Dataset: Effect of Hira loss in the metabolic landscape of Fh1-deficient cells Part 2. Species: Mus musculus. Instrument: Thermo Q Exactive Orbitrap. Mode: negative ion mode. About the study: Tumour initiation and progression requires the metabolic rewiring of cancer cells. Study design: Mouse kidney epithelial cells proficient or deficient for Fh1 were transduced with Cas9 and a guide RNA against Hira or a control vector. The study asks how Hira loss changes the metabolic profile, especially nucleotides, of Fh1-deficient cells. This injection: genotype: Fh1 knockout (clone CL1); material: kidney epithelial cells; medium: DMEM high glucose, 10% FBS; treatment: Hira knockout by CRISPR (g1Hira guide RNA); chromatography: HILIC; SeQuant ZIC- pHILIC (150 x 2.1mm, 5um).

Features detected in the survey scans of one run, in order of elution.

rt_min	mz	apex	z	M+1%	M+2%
2.65	192.067	2.8e5	-	-	-
2.65	99.009	2.7e5	-	-	-
2.65	170.082	2.6e5	-	-	-
2.65	145.087	2.5e5	-	-	-
2.65	395.173	2.0e5	-	-	-
2.65	187.061	1.6e5	-	-	-
2.65	165.055	1.6e5	-	-	-
2.65	158.082	1.5e5	-	-	-
2.65	141.056	1.5e5	-	-	-
2.65	199.061	1.4e5	-	-	-
2.65	173.082	1.4e5	-	-	-
2.65	196.098	1.4e5	-	-	-
2.65	201.077	1.4e5	-	-	-
2.65	197.082	1.2e5	-	-	-
2.65	224.166	1.1e5	-	-	-
2.65	126.056	1.1e5	-	-	-
2.65	233.103	9.6e4	-	-	-
2.67	85.030	1.2e6	-	-	-
2.67	378.242	6.6e5	-	-	-
2.67	217.119	5.6e5	-	-	-
2.67	258.146	3.4e5	-	-	-
2.67	454.318	2.6e5	-	-	-
2.67	252.088	2.2e5	-	-	-
2.67	400.121	2.1e5	-	-	-
2.67	189.077	1.6e5	-	-	-
2.67	112.041	1.6e5	-	-	-
2.67	78.919	1.6e5	-	-	-
2.67	149.097	1.5e5	-	-	-
2.67	127.040	1.4e5	-	-	-
2.67	192.018	1.4e5	-	-	-
2.67	111.045	1.4e5	-	-	-
2.69	137.036	6.3e5	-	-	-
2.69	363.124	3.3e5	-	-	-
2.69	123.902	1.6e5	-	-	-
2.69	180.067	9.5e4	-	-	-
2.71	192.034	7.1e5	-	-	-
2.71	150.056	7.0e5	-	-	-
2.71	89.025	6.7e5	-	-	-
2.71	426.287	3.6e5	-	-	-
2.71	345.126	2.7e5	-	-	-
2.71	379.155	2.1e5	-	-	-
2.71	406.199	1.8e5	-	-	-
2.71	138.056	1.2e5	-	-	-
2.73	201.088	3.6e5	-	-	-
2.75	115.040	5.4e5	-	-	-
2.75	162.023	5.4e5	-	-	-
2.75	103.040	3.0e5	-	-	-
2.77	136.991	1.2e5	-	-	-
2.77	113.036	9.9e4	-	-	-
2.77	427.290	9.8e4	-	-	-
2.80	159.030	1.3e5	-	-	-
2.82	204.067	2.8e5	-	-	-
2.82	114.056	1.1e5	-	-	-
2.82	411.158	1.1e5	-	-	-
2.84	94.981	7.9e5	-	-	-
2.84	250.037	1.3e5	-	-	-
2.86	206.047	2.2e5	-	-	-
2.86	255.089	1.6e5	-	-	-
2.88	244.130	1.1e5	-	-	-
2.90	94.981	8.7e5	-	-	-
2.90	160.062	5.7e5	1	9	5
2.90	132.012	4.2e5	-	-	-
2.90	213.012	3.1e5	2	21	-
2.92	402.193	4.7e5	1	21	-
2.92	252.088	3.5e5	1	16	-
2.92	128.942	1.0e5	-	-	-
2.94	236.060	1.2e5	-	-	-
2.94	379.173	1.1e5	-	-	-
2.98	179.035	9.4e5	1	12	-
2.98	138.020	9.1e5	-	-	-
2.98	111.020	8.7e5	-	-	-
2.98	456.236	5.4e5	1	27	-
2.98	107.050	2.9e5	-	-	-
2.98	189.034	1.1e5	-	-	-
2.98	700.290	1.1e5	-	-	-
2.98	200.002	1.1e5	-	-	-
2.98	640.280	9.9e4	-	-	-
3.00	429.192	9.6e5	1	21	-
3.00	459.197	9.5e5	1	23	-
3.00	240.086	7.0e5	1	12	-
3.00	88.040	4.6e5	-	-	-
3.00	316.080	2.5e5	-	-	-
3.00	445.200	2.1e5	-	-	-
3.00	262.067	1.7e5	-	-	-
3.00	318.029	1.1e5	-	-	-
3.00	407.147	9.2e4	-	-	-
3.03	146.082	5.1e5	-	-	-
3.03	298.030	3.8e5	1	6	99
3.03	670.285	2.2e5	1	25	-
3.03	219.101	2.0e5	-	-	-
3.03	254.080	1.8e5	-	-	-
3.03	303.081	1.0e5	-	-	-
3.05	103.999	5.4e5	-	-	-
3.05	156.013	3.2e5	-	-	-
3.05	277.018	3.1e5	-	-	-
3.05	218.136	1.8e5	-	-	-
3.07	75.009	6.0e5	-	-	-
3.09	130.051	8.5e5	1	8	-
3.09	175.061	1.5e5	-	-	-
3.09	451.174	1.5e5	-	-	-
